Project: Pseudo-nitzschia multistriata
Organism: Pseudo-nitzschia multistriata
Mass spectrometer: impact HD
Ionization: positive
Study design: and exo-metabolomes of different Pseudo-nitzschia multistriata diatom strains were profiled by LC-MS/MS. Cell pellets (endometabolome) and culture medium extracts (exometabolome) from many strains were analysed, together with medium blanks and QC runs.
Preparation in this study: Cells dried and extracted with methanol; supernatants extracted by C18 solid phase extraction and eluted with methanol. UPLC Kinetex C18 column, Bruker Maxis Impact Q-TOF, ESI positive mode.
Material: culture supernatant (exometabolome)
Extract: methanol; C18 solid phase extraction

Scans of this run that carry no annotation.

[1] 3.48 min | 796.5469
87.0000: 5
89.0163: 13
131.0344: 5
133.0503: 25
147.0496: 5
165.0612: 7
177.0835: 10
233.1680: 17
277.1988: 21
278.2032: 5
321.2274: 4
793.5336: 100
794.5355: 56
796.5503: 56

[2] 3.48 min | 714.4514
101.0184: 2
714.4502: 100

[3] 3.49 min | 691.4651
89.0163: 69
121.0282: 30
133.0504: 99
144.0147: 15
147.0473: 27
149.0633: 13
165.0592: 22
167.0760: 15
177.0823: 34
233.1675: 100
234.1705: 14
277.1982: 92
278.2002: 15
688.5035: 14

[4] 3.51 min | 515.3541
89.0161: 57
121.0269: 63
123.0435: 17
133.0507: 46
135.0449: 14
147.0469: 32
149.0624: 12
165.0604: 22
209.0921: 13
233.1689: 100
234.1711: 19
277.1987: 41
331.1188: 23
513.3277: 15

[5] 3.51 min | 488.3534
89.0162: 41
121.0275: 91
133.0504: 49
147.0474: 30
149.0624: 10
165.0607: 61
177.0846: 20
209.0923: 22
233.1680: 100
234.1705: 20
271.1371: 9
277.1990: 72
278.2018: 17
359.1944: 44

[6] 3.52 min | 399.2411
83.0399: 15
98.9426: 81
101.0547: 25
121.0266: 49
124.9621: 31
142.9758: 35
145.0674: 12
165.0611: 17
199.0469: 100
271.1372: 14
285.1082: 13
299.1451: 13
397.2454: 12
397.2782: 12

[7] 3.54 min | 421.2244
107.0455: 21
123.0436: 31
135.0811: 24
137.0623: 21
146.9493: 73
187.0850: 24
191.0797: 22
221.0320: 28
233.1283: 19
321.1299: 100
419.2321: 63
419.2673: 25
419.3004: 22
421.2278: 91

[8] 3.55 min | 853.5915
117.0530: 1
133.0520: 1
175.1059: 1
247.1863: 1
459.2939: 1
481.2779: 2
482.2787: 1
491.3331: 1
495.2551: 1
517.2432: 1
753.5004: 1
850.5542: 1
851.5749: 12
853.5901: 100

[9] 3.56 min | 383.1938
95.0440: 2
109.0617: 2
121.0629: 2
207.0378: 3
253.0513: 1
267.1008: 10
268.1035: 1
271.0596: 2
281.1194: 10
282.1243: 1
319.2091: 2
327.1273: 20
328.1324: 3
383.1941: 100

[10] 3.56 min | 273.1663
157.0697: 17
175.0831: 4
185.0685: 9
197.1062: 8
212.1316: 17
213.1353: 3
225.1044: 32
226.1088: 6
227.1564: 8
240.1295: 37
241.1331: 6
255.1543: 100
256.1581: 17
273.1667: 18

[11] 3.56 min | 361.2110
68.9479: 2
95.0424: 2
110.9686: 7
117.0330: 2
128.9821: 100
129.9850: 7
138.9684: 18
146.9955: 2
149.1009: 1
153.0961: 2
156.9810: 8
185.0537: 19
186.0559: 2
359.2295: 6

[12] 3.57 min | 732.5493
89.0158: 51
131.0358: 8
133.0507: 100
134.0539: 10
175.0672: 10
177.0834: 49
184.0453: 12
221.1149: 12
341.2179: 11
375.2413: 7
383.1956: 29
547.3295: 32
729.4568: 10
732.5541: 15

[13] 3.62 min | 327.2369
93.0270: 2
95.0440: 2
98.9425: 11
107.0457: 2
109.0638: 2
123.0427: 2
123.0797: 4
137.0981: 2
147.0840: 3
310.2945: 2
325.1101: 2
325.1945: 2
325.2253: 4
327.2363: 100

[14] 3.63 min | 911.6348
89.0158: 4
117.0513: 2
133.0500: 9
145.0531: 3
177.0838: 5
221.1154: 1
419.2756: 2
455.2675: 1
463.2815: 1
469.2828: 1
908.6628: 5
909.4750: 1
909.6188: 46
911.6339: 100

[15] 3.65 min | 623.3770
321.2256: 10
331.9400: 7
393.9609: 13
413.9677: 11
415.9643: 10
455.9804: 11
475.9894: 14
477.9853: 29
540.0032: 74
541.0073: 9
558.0158: 22
620.4401: 23
621.4128: 11
623.3773: 100

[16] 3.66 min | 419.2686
81.0245: 6
93.0271: 5
95.0428: 7
107.0456: 4
119.0452: 6
121.0629: 8
123.0438: 5
148.9902: 6
149.1005: 4
163.0836: 5
189.1360: 4
416.2958: 4
417.2886: 11
419.2690: 100

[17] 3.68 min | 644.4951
85.0565: 12
89.0158: 57
117.0526: 10
133.0510: 100
134.0536: 8
169.1648: 14
177.0836: 44
213.1979: 7
221.1153: 7
257.2274: 14
301.2589: 8
627.4691: 16
641.3808: 11
644.4932: 11

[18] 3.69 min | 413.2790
81.0236: 1
95.0435: 1
109.0627: 1
123.0430: 1
135.0449: 1
135.0817: 1
145.0685: 1
147.0847: 1
149.0998: 1
174.9858: 2
231.0589: 1
355.2687: 3
411.3001: 11
413.2791: 100

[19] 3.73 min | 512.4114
85.0543: 19
89.0163: 48
109.0614: 37
121.0640: 46
123.0428: 100
123.0799: 25
133.0517: 52
139.0403: 20
149.0997: 25
191.0800: 20
193.0947: 22
509.2194: 33
509.3086: 27
510.3043: 42

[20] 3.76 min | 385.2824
83.0422: 4
98.9429: 8
107.0473: 4
109.0583: 3
135.0825: 8
145.0632: 3
149.0983: 4
174.9868: 4
189.0670: 4
382.4283: 6
383.2692: 16
383.3218: 3
383.4326: 6
385.2823: 100

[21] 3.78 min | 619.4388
133.0503: 1
331.9427: 1
393.9608: 3
413.9683: 1
415.9650: 2
455.9824: 2
475.9892: 2
477.9844: 5
481.2020: 1
540.0035: 12
541.0071: 1
558.0142: 4
617.4343: 1
619.4395: 100

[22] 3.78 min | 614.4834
89.0162: 65
133.0503: 100
134.0536: 9
177.0837: 46
178.0857: 4
221.1162: 7
327.1912: 5
371.2162: 8
415.2445: 34
416.2489: 8
481.2003: 7
611.3395: 13
612.3458: 8
614.4857: 7

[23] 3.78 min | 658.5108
89.0163: 63
109.0606: 10
117.0531: 9
123.0428: 10
133.0511: 100
173.1252: 15
177.0834: 50
221.1169: 10
269.0794: 10
355.2737: 11
459.2747: 22
655.3741: 39
656.3694: 21
658.5095: 17

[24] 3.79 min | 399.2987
123.0432: 1
123.0796: 1
126.0002: 4
144.0150: 6
148.9907: 6
149.9939: 1
239.1571: 1
240.0808: 3
257.1705: 12
258.1744: 2
266.0616: 1
268.0749: 1
397.2815: 2
399.2990: 100

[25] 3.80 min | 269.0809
184.0068: 5
197.0163: 5
212.0045: 8
213.0126: 55
214.0160: 7
225.0144: 16
226.0211: 14
239.0307: 7
240.0387: 17
241.0470: 100
242.0501: 15
253.0482: 8
254.0553: 6
269.0810: 68

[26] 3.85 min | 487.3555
83.0381: 1
113.0206: 1
119.0458: 1
125.0613: 1
139.0776: 1
144.0121: 1
147.0827: 1
165.0620: 1
186.0855: 2
219.0924: 1
427.3260: 1
484.3325: 2
485.3408: 12
487.3557: 100

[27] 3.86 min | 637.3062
147.0836: 9
239.0249: 6
295.0931: 3
337.0108: 38
338.0149: 5
393.0769: 41
394.0802: 8
469.1122: 9
525.1771: 43
526.1813: 12
581.2417: 100
582.2449: 34
583.2473: 6
637.3068: 24

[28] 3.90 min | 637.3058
278.1730: 8
337.0099: 20
341.1983: 100
342.2033: 16
359.2106: 24
393.0771: 25
525.1776: 29
581.2413: 61
582.2464: 23
621.3110: 15
633.4544: 8
634.4595: 72
635.4637: 23
637.3074: 15

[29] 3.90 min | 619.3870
189.1011: 12
217.0984: 13
249.1263: 12
277.1266: 14
393.9617: 18
413.9706: 14
433.1457: 17
455.9819: 18
475.9872: 20
477.9843: 38
540.0028: 100
558.0157: 34
565.2473: 17
617.4281: 14

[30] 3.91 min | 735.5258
123.0794: 3
133.0492: 7
179.0821: 4
184.0458: 29
201.0668: 9
323.1275: 4
376.3070: 10
377.3137: 4
383.2684: 5
425.2804: 4
732.5892: 7
733.4205: 6
733.5106: 100
735.5254: 74

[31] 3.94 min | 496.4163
89.0163: 59
90.0187: 8
107.0455: 8
119.0473: 12
123.0432: 12
133.0509: 51
177.0841: 31
224.1217: 11
226.1363: 8
283.1588: 19
284.1654: 8
493.2415: 100
493.3053: 7
494.2408: 72

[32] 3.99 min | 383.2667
86.9993: 3
98.9417: 15
107.0448: 4
109.0587: 5
123.0795: 5
191.1185: 3
243.1540: 4
257.1656: 3
270.2621: 4
322.2946: 3
343.1181: 9
344.1205: 5
381.3155: 3
383.2675: 100

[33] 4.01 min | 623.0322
289.9265: 6
331.9402: 10
351.9473: 7
393.9615: 21
413.9671: 14
415.9627: 11
455.9809: 16
457.9773: 6
475.9872: 19
477.9838: 33
540.0029: 99
541.0054: 13
558.0136: 34
623.0330: 100

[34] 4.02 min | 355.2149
103.0335: 8
123.0427: 18
199.0874: 9
231.0773: 10
243.0801: 26
244.0851: 8
287.1458: 17
299.1474: 35
300.1517: 11
311.2224: 63
312.2259: 14
313.1645: 31
314.1656: 9
355.2155: 100

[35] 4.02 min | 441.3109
109.0606: 6
126.0014: 4
139.0409: 3
149.0991: 4
151.1151: 6
167.1113: 3
195.1098: 5
245.1572: 8
255.0839: 3
367.2168: 3
380.2507: 3
384.2399: 3
394.3001: 3
441.3114: 100

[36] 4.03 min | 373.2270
86.9995: 4
187.0103: 2
199.0862: 7
243.0806: 25
244.0843: 4
255.1545: 7
283.1813: 2
296.1989: 3
299.1481: 55
300.1520: 10
311.2215: 100
312.2263: 30
355.2133: 6
356.2176: 3

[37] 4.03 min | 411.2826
95.0430: 2
123.0431: 6
223.0692: 2
231.0808: 2
233.1300: 4
287.1444: 5
299.1485: 5
300.1540: 2
313.1639: 16
314.1687: 4
355.2148: 100
356.2177: 21
357.2197: 2
409.1680: 2

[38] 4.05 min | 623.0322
289.9243: 4
331.9412: 9
351.9450: 4
393.9609: 17
413.9674: 11
415.9644: 11
455.9811: 16
457.9809: 5
475.9871: 18
477.9822: 34
540.0033: 83
541.0060: 11
558.0146: 24
623.0318: 100

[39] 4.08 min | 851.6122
115.0713: 1
184.0447: 1
186.0855: 2
195.0744: 1
255.0985: 1
383.3032: 2
387.1837: 1
409.2437: 1
411.2125: 1
848.5098: 1
848.6129: 1
849.4777: 1
849.5967: 24
851.6116: 100

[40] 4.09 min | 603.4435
89.0156: 6
133.0499: 11
144.0158: 4
157.0924: 4
161.0682: 8
163.0406: 4
177.0998: 16
207.0764: 12
263.1433: 15
289.1606: 6
600.4508: 27
601.2892: 4
601.4554: 23
603.4421: 100

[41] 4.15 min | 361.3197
95.0452: 2
104.9937: 3
109.0615: 4
123.0449: 2
137.0606: 5
148.9926: 9
159.0891: 2
165.0595: 4
185.0813: 3
250.1519: 2
284.2790: 17
285.2784: 2
305.1347: 3
359.2293: 100

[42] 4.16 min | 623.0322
289.9270: 6
331.9396: 6
351.9467: 8
393.9618: 17
413.9682: 12
415.9641: 14
455.9818: 19
475.9886: 17
477.9848: 30
540.0035: 79
541.0082: 10
558.0139: 28
559.0223: 5
623.0323: 100

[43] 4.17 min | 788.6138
85.0570: 10
89.0161: 50
117.0525: 8
133.0503: 100
134.0546: 8
177.0835: 48
184.0455: 98
221.1160: 10
225.2344: 9
313.2968: 14
357.3235: 10
771.5894: 16
772.5855: 9
788.6144: 31

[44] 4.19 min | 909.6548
907.6382: 100
909.6522: 71

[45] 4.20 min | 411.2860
95.0427: 2
123.0432: 6
231.0801: 2
233.1312: 4
261.1301: 1
287.1476: 6
288.1506: 2
299.1483: 6
313.1648: 15
314.1683: 4
337.2030: 2
355.2148: 100
356.2188: 26
357.2217: 4

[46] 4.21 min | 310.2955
71.9971: 31
98.9999: 7
111.0426: 6
114.0527: 32
116.0697: 7
121.0628: 9
123.0432: 9
128.0721: 10
135.0824: 7
142.0892: 25
142.9040: 16
156.1030: 8
240.2146: 12
310.2962: 100

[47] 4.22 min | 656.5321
85.0575: 11
89.0160: 46
97.0577: 10
117.0536: 10
123.0051: 7
133.0504: 100
134.0529: 9
177.0832: 37
217.0826: 9
239.0753: 9
313.2961: 14
357.2057: 8
639.5018: 13
656.5313: 14

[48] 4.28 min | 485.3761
123.0413: 3
124.0495: 6
144.0150: 3
167.0663: 6
186.0841: 3
188.0806: 17
193.0586: 4
223.0740: 7
237.0907: 5
482.3947: 5
483.2504: 6
483.3019: 6
483.3615: 16
485.3779: 100

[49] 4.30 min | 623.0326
289.9258: 5
331.9381: 9
351.9487: 7
393.9599: 16
413.9687: 12
415.9651: 13
455.9814: 18
457.9765: 6
475.9877: 21
477.9839: 33
540.0030: 89
541.0046: 9
558.0153: 32
623.0314: 100

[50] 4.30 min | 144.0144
111.9823: 42
112.9900: 100
113.9937: 9
114.9873: 5
121.9293: 36
126.0010: 16
131.9255: 4
144.0139: 31

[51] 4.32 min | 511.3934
86.9995: 9
121.0270: 9
172.0738: 9
179.0760: 10
181.0553: 10
207.0706: 10
237.0943: 9
295.1003: 13
451.2117: 21
508.3379: 13
509.2185: 40
509.3026: 44
509.3908: 15
511.3947: 100

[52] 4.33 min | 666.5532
73.0176: 100
145.0892: 78
343.1171: 7
439.1926: 9
471.1273: 16
495.2619: 44
496.2611: 24
551.3268: 19
552.3326: 12
607.3973: 8
663.2468: 10
663.4474: 11
663.5141: 7
664.4437: 9

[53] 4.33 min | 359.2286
95.0509: 1
97.0227: 1
109.0240: 2
173.1054: 1
179.0357: 1
185.0859: 1
189.0976: 2
203.0847: 1
285.1752: 1
298.2960: 12
299.2977: 3
357.1351: 3
357.2502: 5
359.2290: 100

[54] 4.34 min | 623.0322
289.9253: 9
331.9407: 11
351.9482: 8
393.9608: 21
413.9680: 12
415.9641: 13
455.9810: 19
475.9882: 26
477.9847: 32
540.0028: 100
541.0055: 11
558.0140: 41
621.4278: 7
623.0322: 92

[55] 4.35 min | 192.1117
91.0102: 48
92.0139: 5
107.0105: 3
107.0424: 3
109.0260: 17
110.0300: 8
118.0258: 5
119.0118: 100
120.0162: 3
131.0368: 3
138.0285: 3
146.0647: 3
192.1141: 4

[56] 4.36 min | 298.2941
71.0372: 9
105.0295: 7
109.0612: 7
110.0306: 4
116.0687: 5
119.0465: 4
123.0409: 5
130.0519: 6
137.0700: 5
139.0438: 4
159.0836: 4
168.1134: 6
283.0124: 5
298.2944: 100

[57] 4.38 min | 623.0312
331.9380: 9
393.9601: 16
413.9680: 10
415.9632: 13
455.9816: 14
475.9879: 16
477.9831: 31
540.0037: 82
541.0104: 10
558.0159: 29
620.4146: 12
620.9152: 7
621.4173: 12
623.0315: 100

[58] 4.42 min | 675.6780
83.0406: 4
97.0589: 7
109.0616: 5
111.0779: 6
114.0528: 5
128.0714: 5
135.0816: 7
142.0881: 4
149.0996: 6
303.2889: 17
321.3010: 26
322.3048: 6
338.3287: 100
339.3321: 24

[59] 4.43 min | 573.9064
89.0166: 14
123.0052: 3
124.0493: 3
133.0516: 12
166.0615: 5
177.0824: 15
188.0751: 4
197.0519: 3
299.0905: 8
378.2044: 3
435.2277: 6
571.2924: 4
571.3638: 9
571.4166: 100

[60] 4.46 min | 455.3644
96.0463: 2
109.0621: 3
111.0399: 3
116.0686: 3
123.0449: 3
123.0769: 3
137.0637: 3
281.1288: 2
324.3103: 6
371.1505: 11
440.2321: 4
453.2066: 4
453.3459: 11
455.3645: 100

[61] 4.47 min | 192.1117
91.0105: 52
92.0150: 4
109.0240: 20
119.0129: 100
120.0186: 9
192.1125: 10

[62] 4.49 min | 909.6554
89.0164: 2
133.0527: 3
134.0540: 1
177.0827: 1
178.0883: 1
237.0884: 1
267.1045: 1
343.3338: 1
563.3654: 1
821.6042: 1
822.6143: 1
906.7036: 1
907.7191: 1
909.6540: 100

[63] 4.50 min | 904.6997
89.0167: 41
113.0908: 11
131.0355: 8
133.0502: 100
134.0521: 11
155.1470: 11
161.0870: 9
177.0837: 61
221.1126: 12
341.3325: 11
563.3725: 9
821.6000: 10
887.6626: 15
904.7001: 30

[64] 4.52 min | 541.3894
109.0248: 20
110.0323: 8
141.0574: 24
159.0161: 11
187.0147: 26
187.0689: 9
201.1417: 19
359.2490: 8
373.2307: 60
374.2342: 15
387.2465: 100
388.2499: 25
405.2585: 27
406.2631: 8

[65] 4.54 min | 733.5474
133.0513: 1
184.0454: 2
733.5473: 100

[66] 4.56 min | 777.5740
118.0836: 5
133.0503: 5
167.0632: 6
184.0453: 8
193.0600: 4
221.0919: 7
237.0910: 6
371.1547: 4
643.3474: 4
689.5178: 6
774.4518: 7
774.5059: 6
775.5473: 6
777.5753: 100

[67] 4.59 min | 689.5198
123.0823: 4
177.0644: 5
210.0931: 4
255.1034: 5
339.1398: 4
357.1354: 11
473.2870: 5
474.2979: 6
487.3042: 9
505.3213: 7
686.4365: 21
687.4396: 13
687.5219: 6
689.5197: 100

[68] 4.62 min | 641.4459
121.0631: 30
149.0631: 47
177.0626: 51
181.0929: 30
209.0924: 49
287.1328: 20
427.2790: 21
441.2575: 24
459.3074: 22
473.2862: 100
474.2924: 31
487.3037: 74
488.3078: 19
505.3161: 28

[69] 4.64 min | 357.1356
103.0342: 11
121.0642: 9
123.0482: 6
123.0782: 6
133.0648: 6
137.0632: 10
141.0559: 6
188.0665: 6
284.2765: 20
285.2762: 10
354.3602: 31
355.2706: 6
355.3658: 13
357.1339: 100

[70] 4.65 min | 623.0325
289.9265: 7
331.9414: 10
351.9483: 9
393.9600: 14
413.9684: 14
415.9643: 13
455.9816: 16
457.9792: 6
475.9876: 21
477.9843: 39
540.0032: 94
541.0070: 13
558.0146: 31
623.0322: 100

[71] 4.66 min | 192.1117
91.0101: 57
109.0247: 24
118.0293: 7
119.0122: 100
120.0145: 5
138.0316: 3
161.0657: 3
192.1110: 10

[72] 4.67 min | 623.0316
289.9283: 6
331.9391: 8
351.9482: 9
393.9600: 21
413.9681: 12
415.9658: 13
455.9819: 16
457.9760: 7
475.9879: 21
477.9834: 37
540.0039: 100
541.0057: 11
558.0134: 32
623.0317: 94

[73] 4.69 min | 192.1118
91.0104: 48
92.0143: 5
109.0235: 14
118.0272: 12
119.0120: 100
120.0149: 18
147.0845: 3

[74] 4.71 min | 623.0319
289.9262: 6
331.9415: 11
351.9459: 7
393.9612: 17
413.9689: 13
415.9627: 10
455.9806: 16
475.9877: 18
477.9829: 37
540.0020: 89
541.0060: 9
558.0139: 33
621.4247: 5
623.0317: 100

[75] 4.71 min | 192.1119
91.0101: 46
109.0260: 37
119.0119: 100
120.0175: 8
120.0438: 3
136.0508: 4
192.1122: 19

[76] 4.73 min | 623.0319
331.9419: 6
351.9473: 7
393.9612: 17
413.9662: 11
415.9630: 11
455.9809: 15
457.9768: 5
475.9869: 19
477.9847: 30
478.9812: 5
540.0034: 74
541.0066: 8
558.0146: 23
623.0331: 100

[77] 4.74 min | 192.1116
79.0082: 4
91.0108: 54
92.0160: 6
109.0250: 24
118.0265: 6
119.0118: 100
120.0162: 13
147.0395: 3
192.1115: 6

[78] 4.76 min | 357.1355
87.9772: 28
101.0197: 6
103.0344: 19
111.0408: 8
123.0448: 6
137.0641: 6
139.0048: 6
142.9009: 13
144.9012: 6
334.9283: 6
354.3633: 6
355.1384: 22
355.2695: 18
357.1377: 100

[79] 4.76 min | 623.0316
289.9279: 6
331.9413: 10
351.9472: 7
393.9602: 15
413.9714: 11
415.9644: 10
455.9817: 13
457.9766: 7
475.9897: 18
477.9830: 40
540.0033: 89
541.0082: 11
558.0148: 30
623.0321: 100

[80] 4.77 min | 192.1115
71.9963: 5
91.0105: 43
109.0248: 20
110.0295: 7
118.0275: 6
119.0122: 100
120.0155: 11
122.0205: 4
135.0534: 3
137.9251: 4
138.0326: 4
147.0828: 3
148.0787: 3
192.1100: 6

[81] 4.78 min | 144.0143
70.9466: 5
98.9833: 4
103.9158: 4
111.9821: 34
112.9900: 100
113.9932: 9
121.9291: 69
123.9275: 4
126.0005: 29
131.9260: 6
144.0145: 33

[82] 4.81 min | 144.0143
70.9443: 6
80.0037: 3
103.0140: 4
111.9811: 18
112.9901: 100
113.9941: 6
121.9289: 80
122.9309: 4
123.9274: 4
126.0006: 17
131.9258: 10
144.0131: 29

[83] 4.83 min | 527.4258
144.0142: 4
186.0860: 6
209.0555: 5
237.0916: 4
238.2302: 5
250.2309: 15
263.1411: 4
267.0990: 4
357.1337: 4
494.2740: 3
524.2866: 8
525.2916: 10
525.4161: 5
527.4252: 100

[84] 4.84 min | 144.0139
70.9464: 3
80.0035: 6
98.9073: 4
111.9821: 36
112.9899: 100
113.9966: 4
114.9847: 6
121.9284: 78
123.9261: 8
125.9999: 29
131.9261: 15
144.0146: 38

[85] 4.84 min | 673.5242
122.0582: 1
123.0414: 1
124.0515: 2
133.0623: 1
209.0520: 1
255.0999: 1
357.1349: 3
358.1375: 1
359.1333: 2
385.1771: 1
439.1891: 1
671.4107: 1
671.5491: 1
673.5247: 100

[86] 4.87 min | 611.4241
123.0065: 7
195.0742: 6
383.1248: 13
439.1955: 100
440.1971: 35
495.2619: 58
496.2643: 19
497.2676: 7
551.3284: 30
552.3319: 6
573.3115: 16
609.3417: 27
609.4720: 6
611.4245: 34

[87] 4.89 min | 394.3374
134.0610: 13
135.0642: 1
268.1679: 1
322.2393: 7
323.2466: 5
324.2473: 1
394.3373: 100

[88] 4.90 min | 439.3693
124.0499: 4
139.0404: 4
193.0608: 4
195.0703: 5
214.2324: 4
221.0892: 5
237.0868: 10
243.2683: 4
253.0878: 5
355.1397: 5
357.1333: 19
358.1304: 4
437.2279: 22
439.3675: 100

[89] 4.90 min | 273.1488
124.0482: 5
143.0533: 7
149.1016: 7
151.0793: 8
159.0859: 7
161.0636: 11
188.0549: 7
195.1165: 6
216.1150: 9
225.1073: 5
256.1559: 5
271.1368: 14
271.1701: 10
273.1472: 100

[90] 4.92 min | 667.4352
440.2014: 1
457.2662: 6
458.2704: 2
472.2892: 100
473.2907: 30
474.2940: 6
490.3036: 1
495.2636: 1
496.2662: 3
513.3205: 2
552.3288: 1
664.4629: 1
665.4424: 2
667.4344: 88

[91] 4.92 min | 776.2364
167.0240: 14
223.0408: 31
225.0191: 17
284.9924: 29
299.0460: 54
300.0454: 18
355.0579: 100
356.0592: 37
357.0567: 18
359.0161: 48
360.0181: 14
371.0898: 29
373.0758: 11
429.0819: 25
